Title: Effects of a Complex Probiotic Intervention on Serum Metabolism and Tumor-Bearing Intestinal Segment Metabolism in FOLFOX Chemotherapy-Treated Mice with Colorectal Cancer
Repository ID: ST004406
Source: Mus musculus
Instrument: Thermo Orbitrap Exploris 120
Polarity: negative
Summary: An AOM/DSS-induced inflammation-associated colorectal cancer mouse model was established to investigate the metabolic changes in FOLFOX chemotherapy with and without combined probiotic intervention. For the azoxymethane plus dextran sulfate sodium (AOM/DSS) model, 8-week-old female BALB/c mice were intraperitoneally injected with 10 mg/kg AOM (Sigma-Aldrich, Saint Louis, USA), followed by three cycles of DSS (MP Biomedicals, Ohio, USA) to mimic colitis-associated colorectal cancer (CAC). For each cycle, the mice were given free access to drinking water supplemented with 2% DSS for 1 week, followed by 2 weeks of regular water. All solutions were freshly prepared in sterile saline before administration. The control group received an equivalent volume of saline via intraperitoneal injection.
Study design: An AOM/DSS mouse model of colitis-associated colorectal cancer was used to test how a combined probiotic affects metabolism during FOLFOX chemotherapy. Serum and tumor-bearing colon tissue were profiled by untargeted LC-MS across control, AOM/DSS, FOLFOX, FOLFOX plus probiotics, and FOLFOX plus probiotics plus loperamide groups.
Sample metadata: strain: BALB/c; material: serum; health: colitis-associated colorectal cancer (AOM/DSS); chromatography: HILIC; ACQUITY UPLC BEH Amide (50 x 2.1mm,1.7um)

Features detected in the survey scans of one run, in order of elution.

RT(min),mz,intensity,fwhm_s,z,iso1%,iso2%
1.82,664.453,4.1e5,5,1,38,-
1.82,259.012,3.3e5,5,-,-,-
1.82,1108.709,3.1e5,4,-,-,-
1.82,576.284,2.9e5,4,-,-,-
1.82,652.453,2.9e5,5,-,-,-
1.82,142.050,2.6e5,16,-,-,-
1.82,656.308,2.0e5,4,-,-,-
1.82,956.597,1.8e5,3,-,-,-
1.82,518.323,1.7e5,4,-,-,-
1.82,257.238,1.6e5,7,-,-,-
1.82,305.247,1.6e5,13,-,-,-
1.82,112.051,1.4e5,5,-,-,-
1.82,163.039,1.4e5,5,-,-,-
1.84,1073.624,1.7e6,6,1,60,107
1.84,544.315,1.3e6,5,1,36,38
1.84,538.350,1.1e6,5,1,27,-
1.84,146.965,9.2e5,11,-,-,-
1.84,612.259,8.8e5,5,1,30,47
1.84,664.378,7.6e5,5,1,34,-
1.84,628.232,6.6e5,4,-,-,-
1.84,662.361,4.7e5,5,-,-,-
1.84,610.370,3.3e5,7,-,-,-
1.84,622.370,3.0e5,5,-,-,-
1.84,630.229,2.9e5,3,-,-,-
1.84,269.247,2.8e5,12,-,-,-
1.84,325.078,2.2e5,4,-,-,-
1.84,88.040,1.9e5,11,-,-,-
1.84,116.071,1.6e5,6,-,-,-
1.85,273.170,1.3e6,3,-,-,-
1.85,1101.713,1.3e6,3,1,60,44
1.85,1099.693,1.2e6,3,-,-,-
1.85,409.234,1.2e6,5,1,17,-
1.85,638.438,1.1e6,5,1,38,-
1.85,569.363,1.0e6,5,-,-,-
1.85,636.303,7.5e5,5,1,32,-
1.85,155.001,6.0e5,13,-,-,-
1.85,526.291,4.7e5,4,-,-,-
1.85,123.901,4.2e5,22,-,-,-
1.85,217.061,3.7e5,8,-,-,-
1.85,571.334,3.4e5,5,-,-,-
1.85,639.278,3.2e5,4,-,-,-
1.85,570.336,2.7e5,8,-,-,-
1.85,85.029,2.5e5,12,-,-,-
1.85,889.697,2.3e5,6,-,-,-
1.85,952.565,2.1e5,3,-,-,-
1.85,817.576,1.8e5,5,-,-,-
1.85,515.238,1.7e5,3,-,-,-
1.85,1045.619,1.6e5,3,-,-,-
1.85,124.040,1.2e5,5,-,-,-
1.86,660.346,1.3e6,5,1,36,-
1.86,151.006,8.5e5,3,-,-,-
1.86,676.321,8.3e5,4,1,30,26
1.86,612.302,7.8e5,4,-,-,-
1.86,156.990,7.0e5,18,-,-,-
1.86,588.258,6.1e5,4,-,-,-
1.86,652.278,3.9e5,3,-,-,-
1.86,564.329,3.7e5,4,-,-,-
1.86,604.233,3.6e5,4,-,-,-
1.86,590.254,3.6e5,3,-,-,-
1.86,606.230,3.2e5,3,-,-,-
1.86,613.382,3.1e5,4,-,-,-
1.86,736.334,2.8e5,3,-,-,-
1.86,614.303,2.7e5,3,-,-,-
1.86,615.278,2.7e5,3,-,-,-
1.86,655.251,2.6e5,3,-,-,-
1.86,517.254,2.3e5,9,-,-,-
1.86,1013.655,2.1e5,3,-,-,-
1.86,887.681,2.0e5,6,-,-,-
1.86,88.004,2.0e5,9,-,-,-
1.86,552.283,2.0e5,3,-,-,-
1.86,109.040,1.8e5,7,-,-,-
1.86,281.239,1.7e5,11,-,-,-
1.86,639.322,1.4e5,3,-,-,-
1.87,636.347,1.7e6,4,1,31,-
1.87,652.321,8.3e5,4,1,26,-
1.87,1019.606,7.5e5,3,1,55,-
1.87,226.082,7.1e5,4,-,-,-
1.87,576.329,5.0e5,4,1,40,-
1.87,262.059,4.5e5,4,-,-,-
1.87,537.329,4.0e5,3,-,-,-
1.87,712.333,3.9e5,3,-,-,-
1.87,598.371,3.8e5,5,-,-,-
1.87,161.081,3.4e5,3,-,-,-
1.87,494.323,3.2e5,5,-,-,-
1.87,286.103,3.0e5,3,-,-,-
1.87,959.643,3.0e5,4,-,-,-
1.87,659.511,3.0e5,5,-,-,-
1.87,757.389,2.7e5,3,-,-,-
1.87,297.206,2.5e5,10,-,-,-
1.87,171.055,1.4e5,4,-,-,-
1.88,277.082,7.0e5,3,-,-,-
1.88,708.347,6.6e5,4,-,-,-
1.88,995.607,4.9e5,3,1,57,-
1.88,156.066,4.0e5,3,-,-,-
1.88,628.279,3.6e5,3,-,-,-
1.88,588.360,3.5e5,4,-,-,-
1.88,1043.604,3.3e5,4,1,74,-
1.88,450.298,3.3e5,3,-,-,-
1.88,481.234,2.7e5,3,-,-,-
1.88,852.535,2.1e5,3,-,-,-
1.88,630.274,1.5e5,3,-,-,-
1.88,641.088,1.5e5,10,-,-,-
1.89,628.322,1.6e6,4,-,-,-
1.89,572.347,1.6e6,3,-,-,-
1.89,552.307,1.2e6,5,-,-,-
1.89,1099.636,9.8e5,4,1,89,-
1.89,630.373,8.0e5,4,1,41,-
1.89,1124.637,7.5e5,5,-,-,-
1.89,540.328,6.9e5,4,-,-,-
1.89,201.025,6.7e5,16,-,-,-
1.89,303.144,4.5e5,3,-,-,-
1.89,1123.629,4.2e5,3,-,-,-
1.89,99.008,4.1e5,3,-,-,-
1.89,599.367,4.1e5,3,-,-,-
1.89,482.313,3.7e5,3,-,-,-
1.89,724.323,3.5e5,3,-,-,-
1.89,528.284,3.3e5,3,-,-,-
1.89,211.108,3.0e5,14,-,-,-
1.89,611.369,2.8e5,4,-,-,-
1.89,553.333,2.6e5,3,-,-,-
1.89,172.957,2.6e5,7,-,-,-
1.89,684.302,2.3e5,3,-,-,-
1.90,1169.677,1.3e6,3,1,76,-
1.90,684.347,1.1e6,3,-,-,-
1.90,777.572,1.1e6,3,1,40,-
1.90,574.344,5.6e5,3,-,-,-
1.90,460.282,4.5e5,3,-,-,-
1.90,1023.634,3.7e5,2,-,-,-
1.90,1056.664,3.3e5,3,-,-,-
1.90,632.355,3.1e5,3,-,-,-
1.90,248.093,2.6e5,9,-,-,-
1.90,235.973,2.6e5,11,-,-,-
1.90,106.041,2.3e5,9,-,-,-
1.91,664.378,1.6e6,4,-,-,-
1.91,869.551,1.4e6,3,1,55,-
1.91,437.265,7.1e5,2,-,-,-
1.91,594.375,6.9e5,5,-,-,-
1.91,680.352,6.8e5,4,-,-,-
1.91,253.216,6.8e5,41,-,-,-
1.91,268.154,6.2e5,3,-,-,-
1.91,327.231,4.6e5,18,-,-,-
1.91,612.385,3.8e5,9,-,-,-
1.91,496.246,3.3e5,20,-,-,-
1.92,101.061,1.7e6,3,-,-,-
1.92,1123.689,1.5e6,5,1,58,-
1.92,282.251,1.2e6,38,-,-,-
1.92,1079.666,8.6e5,4,-,-,-
1.92,565.360,5.0e5,3,-,-,-
1.93,98.729,1.4e6,3,-,-,-
1.93,967.548,1.2e6,3,1,63,-
1.93,221.640,1.2e6,3,-,-,-
1.93,236.104,4.3e5,9,-,-,-
1.93,294.178,3.7e5,15,-,-,-
1.95,600.328,1.1e6,5,1,35,-
1.95,219.174,4.3e5,31,-,-,-
1.95,130.087,3.7e5,7,-,-,-
1.96,452.277,1.7e6,5,-,-,-
1.96,506.324,1.6e6,6,1,40,-
1.96,676.321,4.2e5,5,-,-,-
1.96,596.425,4.1e5,5,-,-,-
1.96,1089.700,3.3e5,5,-,-,-
1.96,210.016,2.5e5,8,-,-,-
1.97,782.493,1.6e6,2,-,-,-
1.97,855.497,1.4e6,3,-,-,-
1.97,293.175,1.1e6,21,-,-,-
1.97,1054.659,5.1e5,4,-,-,-
1.97,433.234,4.8e5,3,-,-,-
1.98,566.345,1.2e6,6,-,-,-
1.98,660.347,1.0e6,4,-,-,-
1.98,119.298,9.8e5,3,-,-,-
1.98,1043.606,9.5e5,3,1,78,-
1.98,564.329,7.7e5,3,-,-,-
1.98,136.891,6.6e5,4,-,-,-
1.98,119.409,5.1e5,3,-,-,-
1.98,144.587,3.8e5,3,-,-,-
1.98,298.069,3.8e5,5,-,-,-
1.98,255.240,3.1e5,3,-,-,-
1.98,122.975,3.0e5,3,-,-,-
1.98,119.016,2.1e5,4,-,-,-
1.99,116.631,9.5e5,3,-,-,-
1.99,95.951,6.3e5,3,-,-,-
1.99,138.587,5.5e5,3,-,-,-
1.99,1071.659,4.3e5,3,-,-,-
1.99,99.008,2.5e5,5,-,-,-
1.99,435.249,2.3e5,3,-,-,-
1.99,277.216,2.3e5,67,-,-,-
1.99,217.061,2.0e5,4,-,-,-
2.00,256.235,1.5e6,85,-,-,-
2.00,831.499,1.3e6,2,1,37,-
2.00,568.393,1.1e6,3,-,-,-
2.00,92.837,1.1e6,2,-,-,-
2.00,409.234,1.0e6,5,-,-,-
2.00,1047.659,8.5e5,3,1,53,-
2.00,103.035,7.0e5,13,-,-,-
2.00,999.635,6.9e5,3,1,67,-
2.00,92.948,5.7e5,2,-,-,-
2.00,1035.658,5.2e5,3,-,-,-
2.00,1076.645,5.0e5,4,-,-,-
2.00,158.081,3.3e5,3,-,-,-
2.00,97.040,3.2e5,5,-,-,-
2.00,641.088,3.1e5,5,-,-,-
2.00,221.154,2.2e5,5,-,-,-
2.01,1052.648,1.4e6,3,-,-,-
2.01,652.320,1.4e6,4,1,32,-
2.01,117.055,1.2e6,3,-,-,-
2.01,119.034,8.6e5,5,-,-,-
2.01,98.024,6.4e5,21,-,-,-
2.01,498.260,5.8e5,3,-,-,-
2.01,612.302,5.4e5,3,-,-,-
2.01,503.293,3.5e5,3,-,-,-
2.01,712.336,3.4e5,6,-,-,-
2.01,989.651,3.3e5,3,-,-,-
2.01,113.024,3.0e5,5,-,-,-
2.01,87.045,2.9e5,3,-,-,-
2.01,106.041,2.4e5,4,-,-,-
2.02,494.359,1.5e6,3,-,-,-
2.02,807.499,1.4e6,3,-,-,-
2.02,809.514,1.2e6,2,1,67,23
2.02,158.060,7.6e5,20,-,-,-
2.02,528.285,6.8e5,4,1,55,-
2.02,151.060,5.3e5,3,-,-,-
2.02,155.001,2.9e5,4,-,-,-
2.02,186.113,2.3e5,3,-,-,-
2.02,144.045,1.7e5,3,-,-,-
2.02,254.219,1.3e5,5,-,-,-
2.03,466.292,1.4e6,3,-,-,-
2.03,947.605,1.1e6,3,1,51,-
2.03,570.339,9.1e5,2,-,-,-
2.03,615.278,3.5e5,3,-,-,-
2.03,631.250,3.2e5,3,-,-,-
2.03,325.106,2.7e5,2,-,-,-
2.03,538.351,1.4e5,3,-,-,-
2.04,516.321,1.0e6,3,1,28,-
2.04,929.559,9.1e5,3,-,-,-
2.04,171.027,8.0e5,9,-,-,-
2.04,534.235,6.9e5,3,-,-,-
2.04,247.012,6.7e5,3,-,-,-
2.04,543.339,6.7e5,3,-,-,-
2.04,617.272,6.1e5,3,-,-,-
2.04,249.078,5.7e5,3,-,-,-
2.04,510.235,5.3e5,3,-,-,-
2.04,577.228,5.2e5,3,-,-,-
2.04,275.057,4.8e5,3,-,-,-
2.04,905.563,3.6e5,4,-,-,-
2.04,526.209,3.5e5,3,-,-,-
2.04,217.052,3.0e5,4,-,-,-
2.04,261.045,1.5e5,7,-,-,-
2.04,605.320,8.7e4,5,-,-,-
2.06,537.254,7.6e5,3,-,-,-
2.06,474.261,6.1e5,3,1,17,-
2.06,553.228,4.9e5,3,-,-,-
2.06,146.982,4.7e5,5,-,-,-
2.06,564.290,4.4e5,3,-,-,-
2.06,632.354,4.2e5,4,1,40,-
2.06,580.263,3.2e5,3,-,-,-
2.06,464.313,3.0e5,3,-,-,-
2.06,512.232,2.7e5,3,-,-,-
2.06,927.537,1.8e5,3,-,-,-
2.06,148.979,1.7e5,5,-,-,-
2.06,943.508,1.3e5,5,-,-,-
2.06,419.046,9.5e4,5,-,-,-
2.06,239.076,7.4e4,10,-,-,-
2.07,87.008,1.7e6,5,-,-,-
2.07,612.386,1.6e6,4,1,28,6
2.07,115.020,1.0e6,3,-,-,-
2.07,190.051,9.8e5,7,-,-,-
2.07,610.370,7.5e5,5,1,27,-
2.07,291.056,6.4e5,4,1,18,-
2.07,270.974,6.2e5,5,-,-,-
2.07,71.013,5.7e5,5,-,-,-
2.07,179.055,5.2e5,5,-,-,-
2.07,450.261,4.3e5,3,-,-,-
2.07,288.985,3.3e5,7,-,-,-
2.07,162.956,2.6e5,6,-,-,-
2.07,189.055,2.3e5,7,-,-,-
2.07,114.024,2.2e5,7,-,-,-
2.07,189.975,1.8e5,5,-,-,-
2.07,162.982,1.7e5,7,-,-,-
2.07,786.526,1.1e5,5,-,-,-
2.07,874.613,1.1e5,4,-,-,-
2.07,371.044,9.9e4,5,-,-,-
2.07,986.498,8.3e4,6,-,-,-
2.08,293.032,9.6e5,5,-,-,-
2.08,901.542,6.2e5,5,1,65,-
2.08,277.023,5.7e5,7,-,-,-
2.08,195.810,3.3e5,6,-,-,-
2.08,267.071,3.2e5,5,-,-,-
2.08,846.582,2.0e5,3,1,40,-
2.08,313.050,1.9e5,4,-,-,-
2.08,252.978,1.9e5,6,-,-,-
2.08,448.178,1.6e5,3,-,-,-
2.08,269.978,1.6e5,5,-,-,-
2.08,924.506,1.5e5,4,-,-,-
2.08,121.943,1.4e5,8,-,-,-
2.08,925.745,1.2e5,5,-,-,-
2.08,297.279,9.2e4,3,-,-,-
2.08,389.036,8.5e4,6,-,-,-
2.08,192.997,7.4e4,6,-,-,-
2.08,225.943,6.8e4,5,-,-,-
2.09,89.030,7.0e5,6,-,-,-
2.09,89.046,5.1e5,5,-,-,-
2.09,197.807,4.2e5,7,-,-,-
2.09,174.001,3.6e5,7,-,-,-
2.09,119.946,3.6e5,9,-,-,-
2.09,145.050,3.0e5,3,-,-,-
2.09,162.939,1.9e5,28,-,-,-
2.09,297.206,1.7e5,7,-,-,-
2.09,279.997,1.7e5,4,-,-,-
2.09,397.071,1.6e5,4,-,-,-
2.09,135.920,1.1e5,7,-,-,-
2.09,223.081,9.3e4,7,-,-,-
2.09,255.821,8.0e4,11,-,-,-
2.10,438.297,1.1e6,3,-,-,-
2.10,377.195,7.0e5,3,1,27,-
2.10,303.126,1.2e5,6,-,-,-
2.10,171.102,7.9e4,18,-,-,-
2.11,330.202,5.5e5,3,-,-,-
2.11,648.349,2.5e5,3,-,-,-
2.11,295.190,2.3e5,5,-,-,-
2.11,199.804,1.8e5,7,-,-,-
2.11,133.031,9.5e4,6,-,-,-
2.12,417.117,6.0e5,3,1,26,-
2.12,618.339,4.6e5,3,1,33,14
2.12,877.542,2.4e5,3,-,-,-
2.12,230.996,1.2e5,3,-,-,-
2.12,621.313,1.1e5,3,-,-,-
2.12,199.169,7.7e4,9,-,-,-
2.12,116.035,7.4e4,8,-,-,-
2.12,203.128,7.4e4,3,-,-,-
2.12,257.818,6.6e4,14,-,-,-
2.12,228.027,5.3e4,6,-,-,-
2.12,138.019,5.1e4,6,-,-,-
2.12,159.029,5.1e4,6,-,-,-
2.13,295.129,6.8e5,3,1,16,-
2.13,273.170,3.6e5,6,-,-,-
2.13,285.206,2.6e5,5,-,-,-
2.13,540.271,1.9e5,2,-,-,-
2.13,407.279,1.4e5,8,-,-,-
2.13,97.040,1.1e5,8,-,-,-
2.13,121.029,9.1e4,18,-,-,-
2.13,467.300,8.0e4,5,-,-,-
2.13,223.797,6.3e4,4,-,-,-
2.13,241.092,5.6e4,3,-,-,-
2.13,325.183,3.8e4,11,-,-,-
2.13,262.073,3.5e4,4,-,-,-
2.15,283.081,1.1e6,3,-,-,-
2.15,249.078,7.5e5,5,1,8,-
2.15,628.381,5.8e5,3,1,28,-
2.15,151.061,5.1e5,5,1,7,-
2.15,248.081,1.7e5,5,-,-,-
2.15,142.050,1.7e5,3,-,-,-
2.15,816.572,1.4e5,17,-,-,-
2.15,844.604,8.5e4,14,-,-,-
2.15,172.030,7.6e4,4,-,-,-
2.15,256.093,6.6e4,3,-,-,-
2.15,108.902,4.4e4,6,-,-,-
2.15,311.167,3.3e4,10,-,-,-
2.15,842.587,2.8e4,13,-,-,-
2.16,601.345,3.0e5,3,-,-,-
2.16,574.326,2.5e5,3,-,-,-
2.16,131.071,1.0e5,4,-,-,-
2.16,761.579,9.8e4,9,-,-,-
2.16,222.076,6.9e4,3,-,-,-
2.16,840.573,6.3e4,6,-,-,-
2.16,871.687,6.0e4,9,-,-,-
2.16,227.128,5.5e4,4,-,-,-
2.16,88.004,4.9e4,9,-,-,-
2.16,189.034,4.8e4,3,-,-,-
2.16,290.068,4.3e4,6,-,-,-
2.16,228.204,4.2e4,11,-,-,-
2.16,125.024,4.1e4,12,-,-,-
2.16,147.962,3.2e4,12,-,-,-
2.16,185.154,3.1e4,6,-,-,-
2.17,141.016,1.5e6,6,1,5,-
2.17,155.009,8.9e5,4,-,-,-
2.17,111.019,5.6e5,4,-,-,-
2.17,239.986,4.4e5,4,-,-,-
2.17,296.072,3.9e5,4,-,-,-
2.17,216.980,2.2e5,3,-,-,-
2.17,516.271,1.8e5,3,-,-,-
2.17,619.456,1.6e5,10,-,-,-
2.17,269.054,1.5e5,4,-,-,-
2.17,281.175,1.3e5,6,-,-,-
2.17,233.154,9.7e4,66,-,-,-
2.17,254.062,6.2e4,8,-,-,-
2.17,234.975,5.4e4,7,-,-,-
2.17,143.107,3.7e4,10,-,-,-
2.17,289.036,3.2e4,9,-,-,-
2.17,171.138,3.2e4,14,-,-,-
2.17,213.185,2.3e4,22,-,-,-
2.18,156.990,4.2e5,9,-,-,-
2.18,445.076,2.7e5,4,-,-,-
2.18,594.339,2.3e5,6,1,32,-
2.18,817.576,8.0e4,11,-,-,-
2.18,186.087,6.7e4,8,-,-,-
2.18,311.185,6.7e4,4,-,-,-
2.18,169.833,5.9e4,14,-,-,-
2.18,220.178,5.6e4,22,-,-,-
2.18,233.077,4.7e4,4,-,-,-
2.18,337.236,3.2e4,4,-,-,-
